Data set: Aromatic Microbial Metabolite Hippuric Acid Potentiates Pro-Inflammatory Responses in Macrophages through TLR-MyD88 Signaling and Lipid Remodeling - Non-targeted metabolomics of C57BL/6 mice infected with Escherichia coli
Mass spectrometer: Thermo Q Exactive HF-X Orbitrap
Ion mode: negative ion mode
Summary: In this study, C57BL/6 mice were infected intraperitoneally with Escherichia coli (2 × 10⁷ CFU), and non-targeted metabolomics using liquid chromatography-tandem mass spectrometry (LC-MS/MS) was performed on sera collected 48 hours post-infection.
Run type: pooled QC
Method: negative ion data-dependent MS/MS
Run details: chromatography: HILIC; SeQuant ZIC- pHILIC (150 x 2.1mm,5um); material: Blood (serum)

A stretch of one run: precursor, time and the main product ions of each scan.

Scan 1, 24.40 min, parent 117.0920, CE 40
99.926 100

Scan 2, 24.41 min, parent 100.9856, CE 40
56.996 100
63.364 46

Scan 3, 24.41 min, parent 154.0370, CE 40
61.988 12
66.010 7
66.035 5
85.004 59
88.000 14
102.031 9
125.025 5
127.026 100
127.076 6
154.038 22

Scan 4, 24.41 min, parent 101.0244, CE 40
55.718 41
56.996 100
60.322 43
60.341 46
60.993 51

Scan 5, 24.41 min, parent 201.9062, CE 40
58.596 3
99.926 6
113.956 3
116.929 100
148.425 3
175.325 3
178.580 3

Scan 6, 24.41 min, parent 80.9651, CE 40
68.058 4
78.959 8
80.965 100

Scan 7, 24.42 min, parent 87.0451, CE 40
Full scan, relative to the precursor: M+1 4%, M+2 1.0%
78.959 6
87.045 100

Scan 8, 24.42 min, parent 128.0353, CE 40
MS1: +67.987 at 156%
54.088 33
62.628 36
82.620 34
95.974 37
128.036 100

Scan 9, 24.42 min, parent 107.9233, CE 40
50.173 17
62.554 21
78.484 19
85.128 21
98.289 21
99.926 100

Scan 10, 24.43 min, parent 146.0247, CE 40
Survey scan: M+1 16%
59.146 20
64.949 21
81.128 25
107.652 27
132.183 22
146.025 100

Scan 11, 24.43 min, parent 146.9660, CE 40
61.988 100
73.397 10
82.662 11

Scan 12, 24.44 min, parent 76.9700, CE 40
59.967 3
59.985 1
66.917 1
76.970 100

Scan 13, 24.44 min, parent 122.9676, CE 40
78.959 100

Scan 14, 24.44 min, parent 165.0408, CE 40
74.991 9
91.022 4
121.029 46
136.053 7
147.892 7
149.010 100
150.033 4
165.041 17

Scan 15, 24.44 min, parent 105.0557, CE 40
50.993 100
61.556 71
82.340 82

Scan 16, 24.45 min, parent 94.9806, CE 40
77.970 100

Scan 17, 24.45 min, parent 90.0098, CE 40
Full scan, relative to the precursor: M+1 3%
67.278 2
87.021 1
90.010 100

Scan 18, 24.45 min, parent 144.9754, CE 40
52.738 89
86.031 87
97.921 100

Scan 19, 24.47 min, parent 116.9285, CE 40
56.278 3
70.696 4
73.309 4
100.926 100

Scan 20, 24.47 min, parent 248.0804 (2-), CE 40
54.083 5
61.988 12
79.958 5
130.109 5
161.164 5
161.181 5
184.002 80
184.504 10
219.325 5
248.080 100

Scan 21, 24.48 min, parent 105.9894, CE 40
59.996 100
73.143 19
78.959 63
100.010 21

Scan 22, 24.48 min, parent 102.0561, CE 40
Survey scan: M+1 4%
54.991 46
61.988 76
102.056 100

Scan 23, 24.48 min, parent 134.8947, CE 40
90.924 8
134.895 100

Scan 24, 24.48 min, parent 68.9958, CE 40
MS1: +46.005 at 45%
59.355 5
62.574 5
68.996 100

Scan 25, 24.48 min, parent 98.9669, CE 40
65.092 100

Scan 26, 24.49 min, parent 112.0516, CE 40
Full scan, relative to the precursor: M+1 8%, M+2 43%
70.451 20
78.784 21
112.052 100

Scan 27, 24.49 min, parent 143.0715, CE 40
57.091 95
71.970 93
84.495 93
100.462 100
130.036 91

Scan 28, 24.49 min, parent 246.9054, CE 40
109.854 4
246.905 100

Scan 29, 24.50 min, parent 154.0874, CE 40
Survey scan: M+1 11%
61.988 13
66.010 6
74.984 4
85.004 55
88.000 12
102.031 5
127.026 87
154.087 100

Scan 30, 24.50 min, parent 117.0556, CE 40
99.926 100

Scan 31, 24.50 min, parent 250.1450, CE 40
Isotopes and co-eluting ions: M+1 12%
79.957 3
93.934 3
166.055 24
178.051 8
190.080 3
250.145 100

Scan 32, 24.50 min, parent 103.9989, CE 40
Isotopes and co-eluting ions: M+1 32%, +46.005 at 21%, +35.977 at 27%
50.283 78
54.044 93
54.822 88
55.178 75
84.465 83
87.635 100

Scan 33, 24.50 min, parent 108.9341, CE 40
63.030 25
90.924 100

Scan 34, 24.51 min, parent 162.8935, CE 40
56.996 6
61.988 2
73.011 1
93.904 1
110.891 1
116.921 11
122.967 5
133.066 8
135.081 1
140.978 1
145.890 7
162.894 100

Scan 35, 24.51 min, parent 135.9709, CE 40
64.005 18
107.015 19
109.942 27
135.971 100

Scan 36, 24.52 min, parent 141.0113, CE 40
51.801 28
54.741 34
72.284 29
86.711 35
96.092 28
103.436 33
117.393 32
118.668 33
121.563 31
139.462 31
141.011 100

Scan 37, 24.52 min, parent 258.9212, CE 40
116.928 17
214.915 91
240.911 62
258.922 100

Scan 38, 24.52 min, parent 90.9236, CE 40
59.967 7
74.991 100
90.924 12

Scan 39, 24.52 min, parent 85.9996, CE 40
56.033 3
64.931 5
64.999 4
65.028 4
65.994 4
76.935 4
79.090 4
81.984 3
83.876 4
86.000 100

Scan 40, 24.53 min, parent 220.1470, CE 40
55.039 1
55.044 1
94.040 1
106.999 1
148.053 7
204.146 1
205.101 1
205.123 31
220.147 100
